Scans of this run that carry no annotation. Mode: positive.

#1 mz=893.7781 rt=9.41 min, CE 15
86.098 / 805; 129.103 / 902; 737.008 / 975; 818.542 / 677; 837.964 / 684; 840.612 / 709; 872.752 / 548; 878.496 / 868; 881.676 / 621; 883.044 / 710; 886.079 / 805; 887.793 / 1000; 888.737 / 928; 893.765 / 705

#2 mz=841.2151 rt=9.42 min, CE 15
84.080 / 534; 129.101 / 788; 717.432 / 1000; 719.462 / 461; 741.475 / 494; 790.934 / 631; 793.148 / 641; 797.617 / 532; 810.626 / 569; 812.670 / 506; 831.748 / 728; 835.141 / 444; 836.683 / 496; 839.121 / 456

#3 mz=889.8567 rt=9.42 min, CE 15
86.097 / 483; 120.082 / 657; 705.522 / 604; 748.092 / 560; 759.545 / 557; 775.818 / 460; 829.429 / 471; 836.238 / 750; 852.362 / 599; 867.089 / 566; 871.226 / 1000; 877.207 / 523; 885.886 / 467; 887.946 / 817

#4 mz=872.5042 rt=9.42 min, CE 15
120.081 / 616; 143.985 / 502; 573.201 / 1000; 803.374 / 568; 817.189 / 458; 827.602 / 498; 831.795 / 399; 832.003 / 463; 837.001 / 479; 842.969 / 981; 845.121 / 403; 848.072 / 439; 853.502 / 568; 863.313 / 643

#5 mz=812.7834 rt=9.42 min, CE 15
86.096 / 581; 110.070 / 590; 129.101 / 622; 136.076 / 883; 643.344 / 764; 674.442 / 663; 697.294 / 633; 735.691 / 497; 738.700 / 587; 739.867 / 508; 752.988 / 1000; 753.340 / 620; 784.263 / 516; 810.919 / 459

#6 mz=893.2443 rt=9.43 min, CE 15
53.991 / 678; 773.509 / 640; 797.123 / 644; 816.367 / 614; 827.487 / 609; 834.455 / 638; 840.005 / 813; 854.793 / 640; 858.471 / 884; 860.646 / 641; 869.704 / 1000; 881.610 / 745; 885.558 / 892; 889.191 / 648

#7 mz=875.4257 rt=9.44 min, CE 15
136.078 / 523; 699.373 / 506; 724.371 / 523; 807.629 / 769; 814.645 / 543; 825.044 / 675; 827.049 / 928; 829.483 / 1000; 833.832 / 892; 843.644 / 582; 851.124 / 504; 858.838 / 520; 863.900 / 523; 867.591 / 581

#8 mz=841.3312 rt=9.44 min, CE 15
86.097 / 368; 129.103 / 1000; 180.111 / 833; 721.827 / 588; 758.841 / 621; 765.112 / 427; 794.011 / 415; 807.209 / 365; 814.098 / 417; 814.378 / 490; 816.155 / 540; 816.430 / 595; 817.248 / 586; 823.510 / 952

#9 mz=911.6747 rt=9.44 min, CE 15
691.050 / 457; 784.674 / 588; 822.349 / 710; 836.529 / 518; 876.550 / 631; 876.789 / 460; 880.294 / 487; 897.032 / 1000; 903.701 / 469; 904.203 / 610; 906.797 / 739; 908.434 / 495; 909.401 / 565; 911.671 / 702

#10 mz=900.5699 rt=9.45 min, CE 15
129.103 / 377; 141.922 / 1000; 648.633 / 360; 777.055 / 362; 786.093 / 385; 826.783 / 475; 843.250 / 409; 861.978 / 363; 864.188 / 500; 864.302 / 384; 875.366 / 359; 895.194 / 598; 895.514 / 390; 898.901 / 477

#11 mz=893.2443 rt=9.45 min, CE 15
84.081 / 516; 86.097 / 557; 120.081 / 658; 805.193 / 722; 808.221 / 768; 822.582 / 557; 850.852 / 629; 851.135 / 711; 858.122 / 592; 859.861 / 519; 864.550 / 1000; 890.852 / 573; 890.928 / 514; 891.594 / 734

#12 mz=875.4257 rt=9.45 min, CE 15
86.098 / 693; 136.076 / 619; 669.951 / 1000; 733.686 / 870; 747.567 / 568; 791.069 / 678; 809.506 / 815; 819.164 / 576; 837.084 / 658; 848.366 / 493; 854.017 / 522; 869.397 / 971; 870.020 / 501; 871.826 / 969

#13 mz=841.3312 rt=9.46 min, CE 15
84.081 / 812; 120.082 / 1000; 129.103 / 728; 695.730 / 520; 730.526 / 834; 747.158 / 458; 788.054 / 631; 804.247 / 509; 828.706 / 458; 830.326 / 545; 831.171 / 542; 835.291 / 467; 837.255 / 553; 838.355 / 667

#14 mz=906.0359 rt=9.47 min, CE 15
53.007 / 883; 61.034 / 683; 69.981 / 792; 76.934 / 736; 214.221 / 687; 776.923 / 787; 818.607 / 834; 844.637 / 1000; 846.640 / 647; 865.752 / 734; 869.769 / 653; 884.641 / 820; 889.527 / 774; 899.165 / 793

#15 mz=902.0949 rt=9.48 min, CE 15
120.081 / 511; 711.290 / 496; 772.850 / 661; 805.753 / 601; 809.082 / 640; 825.051 / 634; 833.567 / 522; 862.866 / 810; 867.077 / 489; 868.770 / 502; 882.136 / 1000; 889.865 / 530; 890.259 / 502; 895.118 / 720

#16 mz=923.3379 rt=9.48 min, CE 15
769.791 / 631; 821.396 / 876; 865.918 / 925; 876.323 / 1000; 895.213 / 599; 898.715 / 599; 900.557 / 915; 904.744 / 566; 905.016 / 521; 905.513 / 492; 910.004 / 504; 918.701 / 496; 919.101 / 722; 921.304 / 628

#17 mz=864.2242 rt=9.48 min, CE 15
84.081 / 551; 654.216 / 614; 745.938 / 774; 801.292 / 1000; 801.872 / 922; 824.938 / 598; 835.169 / 562; 839.350 / 543; 841.842 / 973; 847.451 / 658; 855.744 / 555; 861.217 / 628; 862.181 / 934; 862.629 / 637

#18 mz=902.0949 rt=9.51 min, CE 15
72.081 / 377; 84.082 / 492; 136.076 / 523; 764.178 / 436; 791.567 / 698; 795.811 / 1000; 821.759 / 392; 829.975 / 961; 834.140 / 461; 858.553 / 382; 862.045 / 539; 880.708 / 483; 894.324 / 374; 898.640 / 619

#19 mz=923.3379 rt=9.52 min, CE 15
136.077 / 713; 652.133 / 1000; 751.362 / 621; 768.547 / 902; 768.836 / 680; 789.140 / 594; 803.134 / 655; 862.173 / 788; 880.089 / 592; 886.303 / 847; 905.809 / 629; 912.773 / 906; 921.234 / 832; 921.510 / 902

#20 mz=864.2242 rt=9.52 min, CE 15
84.046 / 569; 120.081 / 684; 686.165 / 527; 737.711 / 608; 773.402 / 536; 782.310 / 508; 784.680 / 591; 796.784 / 1000; 796.898 / 757; 799.753 / 545; 825.207 / 991; 829.043 / 659; 839.815 / 694; 843.778 / 606

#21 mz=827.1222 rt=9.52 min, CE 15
84.082 / 891; 120.082 / 814; 129.102 / 663; 689.249 / 764; 709.699 / 782; 734.388 / 579; 769.149 / 686; 781.347 / 872; 792.215 / 618; 816.560 / 704; 820.010 / 1000; 824.926 / 850; 825.203 / 604; 825.257 / 586

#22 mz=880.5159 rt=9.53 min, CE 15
64.042 / 476; 68.030 / 476; 98.074 / 517; 155.990 / 501; 253.867 / 501; 758.253 / 501; 794.866 / 537; 808.785 / 535; 821.055 / 459; 845.331 / 622; 861.237 / 804; 866.774 / 1000; 868.545 / 483; 873.631 / 474

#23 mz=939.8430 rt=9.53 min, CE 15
715.664 / 669; 840.562 / 687; 852.484 / 649; 869.332 / 1000; 896.971 / 356; 897.351 / 453; 906.303 / 472; 913.974 / 362; 918.161 / 393; 918.492 / 569; 920.206 / 383; 920.954 / 689; 934.574 / 436; 936.997 / 404

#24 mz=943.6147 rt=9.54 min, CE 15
186.219 / 750; 765.233 / 531; 779.637 / 652; 781.324 / 642; 782.607 / 1000; 839.727 / 544; 848.010 / 553; 892.035 / 524; 892.180 / 551; 902.506 / 668; 919.735 / 857; 920.703 / 565; 921.615 / 824; 941.786 / 804

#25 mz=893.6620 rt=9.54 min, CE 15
773.099 / 571; 797.024 / 553; 806.064 / 611; 807.729 / 690; 823.866 / 605; 848.982 / 714; 849.774 / 588; 854.056 / 854; 854.296 / 568; 856.968 / 681; 861.154 / 561; 879.399 / 802; 881.133 / 834; 887.175 / 1000

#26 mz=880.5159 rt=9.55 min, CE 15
120.081 / 739; 309.265 / 728; 673.430 / 772; 738.385 / 664; 795.540 / 778; 801.686 / 953; 810.891 / 903; 827.573 / 875; 830.888 / 847; 847.172 / 989; 850.452 / 936; 865.551 / 753; 869.846 / 1000; 878.626 / 792

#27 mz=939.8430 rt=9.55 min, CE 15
243.974 / 461; 722.390 / 332; 816.813 / 342; 858.666 / 1000; 858.905 / 345; 873.848 / 330; 886.102 / 355; 896.947 / 364; 920.110 / 292; 921.315 / 560; 928.878 / 386; 933.563 / 404; 936.979 / 564; 937.796 / 367

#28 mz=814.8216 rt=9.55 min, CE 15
84.081 / 786; 588.403 / 760; 642.198 / 689; 659.167 / 880; 673.746 / 630; 709.531 / 918; 721.321 / 595; 730.874 / 683; 756.651 / 830; 783.159 / 583; 785.001 / 1000; 786.479 / 595; 791.452 / 586; 792.921 / 959

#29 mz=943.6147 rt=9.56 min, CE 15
730.260 / 529; 817.698 / 889; 844.966 / 637; 845.498 / 589; 862.456 / 739; 893.585 / 949; 909.403 / 570; 913.323 / 648; 915.771 / 540; 918.183 / 462; 918.360 / 596; 936.584 / 882; 939.253 / 1000; 941.118 / 596

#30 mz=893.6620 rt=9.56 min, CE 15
84.081 / 554; 811.178 / 500; 815.891 / 655; 822.612 / 595; 823.270 / 697; 826.886 / 1000; 856.458 / 629; 857.728 / 533; 860.198 / 580; 862.736 / 687; 865.887 / 631; 880.947 / 548; 881.966 / 527; 890.849 / 728

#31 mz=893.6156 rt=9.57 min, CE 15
52.911 / 602; 57.889 / 904; 57.962 / 1000; 198.894 / 618; 785.864 / 619; 791.879 / 702; 805.612 / 801; 826.559 / 589; 859.883 / 627; 869.440 / 811; 870.149 / 812; 872.688 / 949; 875.483 / 727; 883.137 / 634

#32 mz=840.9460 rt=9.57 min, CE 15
84.081 / 767; 129.103 / 1000; 136.077 / 526; 706.923 / 480; 745.637 / 672; 754.541 / 793; 778.670 / 514; 804.636 / 554; 808.686 / 525; 809.806 / 770; 814.888 / 544; 818.735 / 580; 827.018 / 955; 834.372 / 763

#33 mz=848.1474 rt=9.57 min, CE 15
120.081 / 643; 136.076 / 364; 652.479 / 547; 737.113 / 493; 738.674 / 356; 744.882 / 410; 750.987 / 978; 756.513 / 418; 775.825 / 368; 790.519 / 1000; 810.669 / 467; 819.139 / 443; 828.435 / 378; 842.615 / 664

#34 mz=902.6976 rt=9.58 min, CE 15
120.080 / 498; 764.602 / 623; 802.829 / 669; 817.045 / 737; 821.409 / 1000; 822.486 / 644; 829.781 / 560; 847.189 / 577; 853.091 / 577; 859.785 / 538; 872.691 / 597; 881.221 / 558; 894.317 / 639; 896.225 / 588

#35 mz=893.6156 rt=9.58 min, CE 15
84.082 / 636; 86.097 / 856; 120.082 / 523; 129.103 / 675; 737.792 / 576; 812.463 / 614; 845.796 / 541; 847.400 / 575; 852.567 / 1000; 856.499 / 514; 866.871 / 506; 880.147 / 614; 886.146 / 553; 891.014 / 591

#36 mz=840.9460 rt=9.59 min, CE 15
120.081 / 963; 129.102 / 818; 732.884 / 583; 742.694 / 677; 751.815 / 691; 763.326 / 644; 765.413 / 711; 771.314 / 604; 801.117 / 587; 807.692 / 1000; 811.243 / 797; 827.676 / 673; 830.134 / 749; 832.281 / 754

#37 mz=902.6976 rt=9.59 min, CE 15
129.104 / 672; 740.376 / 522; 780.867 / 975; 807.261 / 612; 809.183 / 601; 849.175 / 518; 850.609 / 685; 854.851 / 576; 855.234 / 1000; 869.943 / 569; 871.355 / 537; 876.323 / 544; 878.414 / 518; 882.193 / 618

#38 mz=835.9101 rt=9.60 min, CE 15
120.082 / 581; 635.051 / 853; 689.552 / 696; 747.512 / 581; 751.237 / 1000; 769.898 / 752; 771.332 / 563; 779.275 / 637; 784.249 / 617; 795.347 / 631; 808.325 / 717; 809.438 / 714; 829.339 / 563; 832.087 / 782

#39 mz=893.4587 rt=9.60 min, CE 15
51.941 / 633; 53.992 / 621; 66.006 / 672; 81.953 / 636; 109.114 / 762; 760.278 / 606; 768.526 / 1000; 805.289 / 604; 807.495 / 625; 839.630 / 781; 842.401 / 632; 844.495 / 603; 868.581 / 809; 879.445 / 739

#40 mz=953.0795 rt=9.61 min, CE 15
851.720 / 519; 886.921 / 770; 928.041 / 650; 929.694 / 807; 932.795 / 491; 935.298 / 449; 935.895 / 1000; 936.100 / 498; 942.224 / 591; 943.674 / 432; 949.411 / 559; 950.384 / 458; 950.792 / 618; 951.269 / 522

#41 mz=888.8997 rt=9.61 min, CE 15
679.244 / 787; 762.585 / 736; 808.145 / 812; 808.901 / 888; 821.070 / 902; 825.527 / 883; 836.299 / 760; 836.597 / 883; 846.442 / 1000; 859.063 / 752; 859.813 / 862; 862.412 / 890; 880.430 / 869; 885.037 / 779

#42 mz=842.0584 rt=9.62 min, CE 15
84.081 / 658; 120.081 / 870; 700.368 / 688; 749.789 / 712; 787.929 / 941; 796.952 / 614; 800.113 / 634; 805.420 / 576; 807.207 / 666; 817.299 / 899; 820.519 / 572; 830.561 / 1000; 837.240 / 976; 839.446 / 784

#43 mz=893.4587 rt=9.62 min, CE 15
84.082 / 684; 129.102 / 1000; 742.418 / 561; 823.768 / 661; 829.295 / 597; 840.479 / 763; 849.456 / 615; 859.441 / 868; 865.565 / 763; 874.014 / 710; 881.883 / 510; 886.872 / 590; 887.536 / 597; 889.285 / 824

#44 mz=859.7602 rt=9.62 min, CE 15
743.377 / 482; 788.774 / 331; 788.981 / 393; 813.700 / 1000; 817.817 / 447; 820.041 / 393; 826.231 / 729; 832.579 / 574; 841.030 / 776; 845.413 / 391; 847.966 / 552; 852.668 / 575; 854.617 / 370; 855.222 / 463

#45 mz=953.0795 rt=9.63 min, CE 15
769.500 / 515; 837.375 / 572; 842.274 / 1000; 846.420 / 504; 861.384 / 496; 872.665 / 539; 900.357 / 618; 904.602 / 637; 906.174 / 691; 911.481 / 920; 925.158 / 488; 932.681 / 544; 939.442 / 512; 947.997 / 511

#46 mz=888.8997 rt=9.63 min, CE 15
759.272 / 315; 764.325 / 384; 777.374 / 306; 798.157 / 412; 799.887 / 256; 822.764 / 420; 827.415 / 262; 840.278 / 1000; 863.521 / 744; 865.284 / 263; 867.380 / 330; 878.298 / 240; 884.915 / 249; 886.218 / 601

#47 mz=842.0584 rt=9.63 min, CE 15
120.082 / 816; 136.075 / 898; 693.537 / 731; 737.493 / 690; 756.931 / 600; 767.355 / 1000; 773.882 / 625; 794.577 / 866; 800.226 / 603; 809.646 / 772; 814.275 / 847; 817.860 / 918; 836.369 / 770; 837.911 / 792

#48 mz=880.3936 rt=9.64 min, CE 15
60.992 / 615; 85.076 / 858; 96.123 / 901; 110.859 / 604; 125.946 / 547; 742.800 / 513; 812.002 / 701; 814.294 / 644; 822.925 / 1000; 841.115 / 509; 843.392 / 798; 853.009 / 635; 859.545 / 559; 869.499 / 790

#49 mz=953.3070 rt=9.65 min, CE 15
129.103 / 755; 795.914 / 538; 808.835 / 547; 863.059 / 668; 872.291 / 666; 896.979 / 634; 899.095 / 660; 906.642 / 685; 923.048 / 720; 941.925 / 1000; 942.048 / 551; 949.446 / 698; 949.679 / 700; 950.690 / 598

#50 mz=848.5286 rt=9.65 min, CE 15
110.071 / 736; 694.681 / 482; 745.992 / 525; 770.841 / 466; 787.785 / 518; 811.930 / 881; 813.008 / 621; 815.759 / 621; 820.181 / 781; 824.229 / 657; 831.234 / 616; 834.056 / 557; 839.396 / 737; 848.535 / 1000

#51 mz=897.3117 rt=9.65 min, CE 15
760.390 / 880; 816.496 / 692; 821.480 / 613; 852.978 / 425; 854.689 / 575; 857.438 / 554; 859.150 / 903; 859.635 / 527; 869.086 / 505; 869.768 / 478; 878.044 / 402; 883.367 / 702; 889.700 / 1000; 895.758 / 757

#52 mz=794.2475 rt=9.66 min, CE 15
84.083 / 456; 86.097 / 507; 120.081 / 872; 129.103 / 619; 151.956 / 1000; 593.588 / 444; 630.063 / 665; 652.832 / 427; 700.108 / 456; 723.607 / 507; 752.366 / 610; 758.144 / 707; 768.914 / 590; 772.413 / 680

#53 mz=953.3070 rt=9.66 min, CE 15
673.566 / 855; 697.444 / 643; 854.381 / 719; 882.627 / 759; 885.373 / 693; 885.887 / 1000; 890.129 / 884; 914.184 / 823; 917.838 / 781; 918.823 / 660; 941.969 / 840; 948.419 / 673; 950.454 / 715; 950.960 / 825

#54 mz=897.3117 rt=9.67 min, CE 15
86.097 / 948; 574.552 / 915; 672.249 / 516; 711.354 / 506; 747.663 / 896; 782.926 / 556; 812.264 / 1000; 855.397 / 889; 872.575 / 556; 873.060 / 501; 876.032 / 841; 892.302 / 910; 894.896 / 644; 895.517 / 658

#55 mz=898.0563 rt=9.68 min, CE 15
77.951 / 509; 91.044 / 579; 132.080 / 705; 818.124 / 521; 830.994 / 533; 834.011 / 554; 840.555 / 565; 844.489 / 565; 854.215 / 492; 877.618 / 531; 878.194 / 542; 879.578 / 492; 882.988 / 496; 896.519 / 1000

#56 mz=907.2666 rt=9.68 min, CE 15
130.868 / 959; 700.310 / 1000; 761.875 / 652; 783.305 / 827; 805.400 / 800; 841.348 / 800; 848.782 / 700; 866.907 / 736; 867.609 / 591; 871.284 / 623; 884.267 / 766; 885.528 / 609; 893.932 / 666; 904.828 / 809

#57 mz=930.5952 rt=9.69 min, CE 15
108.069 / 558; 675.081 / 660; 743.465 / 527; 784.536 / 713; 817.492 / 599; 836.241 / 464; 856.220 / 489; 873.203 / 599; 874.720 / 505; 875.990 / 684; 880.910 / 627; 914.585 / 589; 918.126 / 558; 926.147 / 1000

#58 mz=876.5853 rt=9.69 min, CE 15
84.081 / 512; 120.081 / 609; 129.102 / 517; 714.732 / 784; 740.121 / 501; 759.021 / 577; 799.469 / 492; 815.699 / 477; 826.094 / 617; 835.504 / 561; 836.381 / 1000; 846.662 / 555; 856.426 / 472; 873.646 / 474

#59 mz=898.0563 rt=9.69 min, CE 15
684.689 / 591; 697.463 / 564; 722.098 / 940; 733.796 / 721; 769.746 / 562; 811.369 / 1000; 814.131 / 683; 859.717 / 617; 875.765 / 688; 876.542 / 504; 876.815 / 508; 878.160 / 607; 883.062 / 515; 886.623 / 562

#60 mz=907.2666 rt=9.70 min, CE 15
129.104 / 602; 733.139 / 717; 748.405 / 916; 813.928 / 1000; 816.876 / 679; 865.349 / 656; 875.379 / 572; 881.235 / 469; 881.452 / 497; 895.900 / 522; 897.061 / 560; 897.866 / 583; 902.866 / 833; 904.518 / 971

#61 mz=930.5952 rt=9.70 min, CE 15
120.081 / 700; 710.182 / 687; 713.501 / 636; 736.939 / 720; 766.476 / 742; 861.018 / 787; 861.314 / 629; 866.208 / 849; 869.498 / 701; 905.949 / 607; 918.101 / 601; 922.383 / 1000; 926.696 / 998; 928.626 / 998

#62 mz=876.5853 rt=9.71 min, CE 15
70.065 / 438; 278.978 / 976; 738.895 / 421; 786.725 / 441; 796.423 / 604; 799.427 / 516; 804.573 / 546; 817.748 / 641; 837.885 / 506; 843.619 / 469; 852.141 / 572; 860.429 / 477; 863.753 / 1000; 872.820 / 811

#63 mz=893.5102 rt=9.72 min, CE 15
703.883 / 561; 762.741 / 541; 798.909 / 568; 815.943 / 558; 823.392 / 1000; 833.343 / 487; 841.734 / 760; 848.429 / 434; 850.246 / 847; 851.349 / 814; 869.441 / 753; 870.029 / 794; 879.011 / 475; 882.213 / 493

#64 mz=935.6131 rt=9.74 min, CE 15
722.178 / 410; 780.970 / 438; 793.204 / 437; 818.110 / 401; 838.110 / 443; 858.776 / 517; 877.643 / 652; 877.671 / 458; 880.963 / 1000; 906.957 / 468; 914.555 / 363; 915.787 / 711; 918.847 / 366; 925.061 / 722

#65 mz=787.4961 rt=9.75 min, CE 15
70.065 / 612; 84.080 / 572; 86.095 / 681; 110.071 / 582; 129.104 / 837; 159.093 / 1000; 337.181 / 578; 341.190 / 519; 606.027 / 852; 666.175 / 735; 686.407 / 624; 710.078 / 805; 758.415 / 519; 763.601 / 630

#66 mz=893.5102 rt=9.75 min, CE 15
701.913 / 786; 765.895 / 423; 778.732 / 514; 786.085 / 408; 804.406 / 406; 811.405 / 1000; 838.439 / 406; 854.827 / 417; 867.357 / 482; 886.874 / 546; 887.385 / 557; 887.461 / 631; 889.885 / 503; 890.010 / 649

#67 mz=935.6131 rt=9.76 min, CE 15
725.934 / 893; 731.513 / 1000; 782.982 / 469; 792.649 / 482; 827.175 / 499; 892.865 / 563; 895.474 / 632; 899.841 / 478; 901.364 / 579; 919.480 / 720; 920.089 / 479; 921.794 / 503; 931.295 / 789; 933.802 / 948

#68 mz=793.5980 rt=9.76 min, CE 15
120.080 / 804; 129.103 / 813; 159.090 / 658; 520.039 / 590; 636.897 / 688; 696.803 / 728; 720.838 / 1000; 726.956 / 566; 740.781 / 618; 760.917 / 896; 769.173 / 758; 785.007 / 542; 787.079 / 685; 790.213 / 734

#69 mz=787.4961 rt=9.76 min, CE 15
84.081 / 696; 119.049 / 445; 129.104 / 1000; 136.074 / 686; 159.092 / 581; 272.128 / 654; 471.292 / 937; 508.526 / 445; 649.363 / 466; 651.313 / 508; 685.822 / 571; 762.562 / 471; 773.766 / 534; 781.429 / 896

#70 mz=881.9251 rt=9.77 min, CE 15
90.028 / 489; 320.799 / 578; 777.986 / 474; 807.651 / 869; 811.941 / 540; 815.423 / 569; 832.062 / 690; 843.682 / 607; 848.176 / 792; 856.158 / 652; 856.509 / 536; 859.813 / 735; 878.336 / 911; 879.209 / 1000

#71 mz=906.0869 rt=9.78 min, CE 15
70.066 / 500; 631.989 / 514; 763.044 / 632; 785.277 / 500; 808.791 / 469; 826.156 / 877; 832.817 / 675; 836.912 / 473; 846.989 / 833; 867.566 / 516; 875.385 / 510; 887.299 / 1000; 902.956 / 533; 903.856 / 557

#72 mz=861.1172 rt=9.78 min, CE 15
104.046 / 1000; 120.081 / 318; 735.123 / 328; 754.707 / 677; 761.153 / 293; 765.615 / 324; 809.728 / 379; 811.430 / 282; 823.922 / 607; 840.766 / 354; 841.036 / 297; 855.544 / 627; 855.620 / 399; 859.271 / 411

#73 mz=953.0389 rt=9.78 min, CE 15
247.281 / 1000; 688.208 / 613; 744.050 / 503; 753.597 / 403; 793.168 / 514; 852.896 / 487; 879.756 / 433; 895.900 / 404; 912.817 / 599; 924.191 / 386; 926.128 / 391; 929.319 / 651; 931.120 / 372; 931.520 / 407

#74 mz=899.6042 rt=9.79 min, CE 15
110.072 / 977; 340.964 / 662; 692.145 / 694; 719.198 / 590; 779.644 / 779; 810.576 / 754; 819.357 / 980; 822.489 / 1000; 822.581 / 857; 832.372 / 622; 844.186 / 756; 887.221 / 668; 894.339 / 742; 895.397 / 584

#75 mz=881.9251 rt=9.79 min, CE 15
86.096 / 508; 460.127 / 521; 648.866 / 1000; 675.141 / 657; 765.498 / 586; 779.561 / 565; 800.038 / 681; 846.529 / 521; 856.145 / 625; 856.468 / 487; 857.648 / 547; 858.635 / 725; 874.451 / 562; 877.249 / 584

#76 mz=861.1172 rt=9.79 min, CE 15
682.803 / 920; 715.525 / 541; 755.943 / 764; 771.425 / 571; 779.924 / 536; 795.699 / 740; 807.433 / 571; 812.163 / 1000; 827.871 / 506; 831.716 / 508; 844.912 / 730; 849.947 / 522; 852.612 / 853; 852.636 / 977

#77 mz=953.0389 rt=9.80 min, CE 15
775.904 / 521; 809.512 / 873; 810.414 / 768; 843.899 / 661; 899.047 / 561; 920.487 / 1000; 926.375 / 507; 939.167 / 573; 941.156 / 538; 944.792 / 505; 947.438 / 526; 947.776 / 699; 948.527 / 500; 951.195 / 773

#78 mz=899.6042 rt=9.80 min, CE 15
120.082 / 1000; 745.768 / 531; 793.830 / 669; 800.285 / 451; 810.816 / 496; 823.088 / 744; 830.874 / 731; 843.005 / 498; 849.727 / 520; 871.006 / 544; 884.814 / 553; 890.704 / 524; 895.416 / 862; 896.982 / 460

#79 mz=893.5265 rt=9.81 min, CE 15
84.081 / 442; 113.026 / 736; 120.080 / 601; 768.070 / 468; 807.859 / 508; 832.798 / 1000; 839.567 / 520; 871.988 / 619; 875.205 / 445; 882.896 / 568; 890.785 / 538; 891.418 / 636; 891.529 / 480; 891.943 / 598

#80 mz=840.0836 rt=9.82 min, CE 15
86.096 / 1000; 120.080 / 500; 129.102 / 722; 606.849 / 491; 748.558 / 544; 777.036 / 864; 787.288 / 535; 801.016 / 693; 802.649 / 463; 822.211 / 516; 826.754 / 518; 827.291 / 562; 830.243 / 906; 838.338 / 542

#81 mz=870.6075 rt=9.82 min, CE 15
129.102 / 330; 154.913 / 465; 687.811 / 389; 724.687 / 827; 732.226 / 392; 750.225 / 1000; 760.993 / 282; 783.679 / 340; 801.758 / 292; 813.690 / 362; 850.996 / 279; 860.473 / 375; 865.141 / 609; 867.093 / 865

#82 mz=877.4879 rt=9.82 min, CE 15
136.076 / 509; 624.340 / 442; 659.792 / 610; 682.514 / 550; 712.929 / 411; 780.653 / 450; 791.593 / 866; 798.897 / 807; 802.270 / 671; 808.743 / 403; 853.423 / 476; 860.014 / 1000; 862.995 / 526; 866.755 / 491

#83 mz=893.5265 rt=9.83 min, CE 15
129.103 / 456; 330.232 / 573; 723.162 / 486; 811.787 / 505; 824.285 / 1000; 831.363 / 441; 847.745 / 342; 852.352 / 458; 855.180 / 339; 857.000 / 721; 872.914 / 404; 875.547 / 400; 885.050 / 363; 890.759 / 415

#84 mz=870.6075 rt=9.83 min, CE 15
129.102 / 367; 651.565 / 378; 744.374 / 539; 747.787 / 440; 762.909 / 603; 804.843 / 544; 816.623 / 401; 820.551 / 793; 822.995 / 613; 828.317 / 330; 850.124 / 367; 855.429 / 348; 867.435 / 1000; 868.929 / 405

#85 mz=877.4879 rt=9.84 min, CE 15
70.066 / 499; 84.081 / 508; 120.081 / 568; 129.103 / 611; 665.349 / 614; 671.694 / 860; 723.945 / 849; 739.886 / 728; 782.767 / 1000; 835.219 / 490; 854.962 / 506; 860.172 / 614; 873.899 / 468; 874.626 / 938

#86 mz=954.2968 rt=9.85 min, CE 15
732.234 / 684; 795.088 / 688; 838.734 / 591; 840.143 / 732; 857.788 / 794; 867.827 / 615; 887.854 / 602; 897.718 / 697; 900.923 / 606; 901.305 / 816; 901.932 / 593; 904.622 / 647; 910.234 / 619; 949.746 / 1000

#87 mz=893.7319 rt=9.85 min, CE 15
85.882 / 442; 717.293 / 652; 770.219 / 389; 830.844 / 537; 860.236 / 490; 869.151 / 669; 871.381 / 607; 875.190 / 1000; 879.937 / 439; 886.059 / 517; 889.253 / 863; 890.681 / 384; 890.815 / 400; 891.884 / 433

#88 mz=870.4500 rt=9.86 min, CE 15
120.081 / 832; 664.565 / 456; 668.883 / 485; 701.843 / 433; 770.396 / 526; 785.725 / 513; 828.640 / 533; 832.205 / 419; 838.871 / 415; 843.256 / 1000; 845.063 / 712; 849.479 / 538; 858.404 / 438; 866.066 / 610

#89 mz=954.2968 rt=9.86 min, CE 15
744.380 / 399; 868.356 / 1000; 880.889 / 406; 913.346 / 727; 923.212 / 492; 930.083 / 475; 931.468 / 347; 931.891 / 369; 931.930 / 621; 938.194 / 425; 940.320 / 371; 942.694 / 503; 943.479 / 409; 945.078 / 516

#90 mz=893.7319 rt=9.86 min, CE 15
77.030 / 775; 129.103 / 372; 552.637 / 324; 775.579 / 360; 801.860 / 384; 809.283 / 1000; 841.485 / 488; 844.219 / 458; 854.966 / 383; 873.189 / 439; 878.923 / 351; 886.244 / 371; 890.144 / 798; 890.902 / 372

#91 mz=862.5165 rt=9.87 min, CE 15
120.081 / 473; 129.102 / 613; 705.875 / 460; 774.145 / 996; 777.110 / 495; 792.429 / 431; 797.123 / 660; 817.659 / 377; 821.545 / 520; 827.684 / 406; 832.038 / 431; 839.701 / 450; 845.741 / 507; 847.591 / 1000

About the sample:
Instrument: Waters SYNAPT G2-S
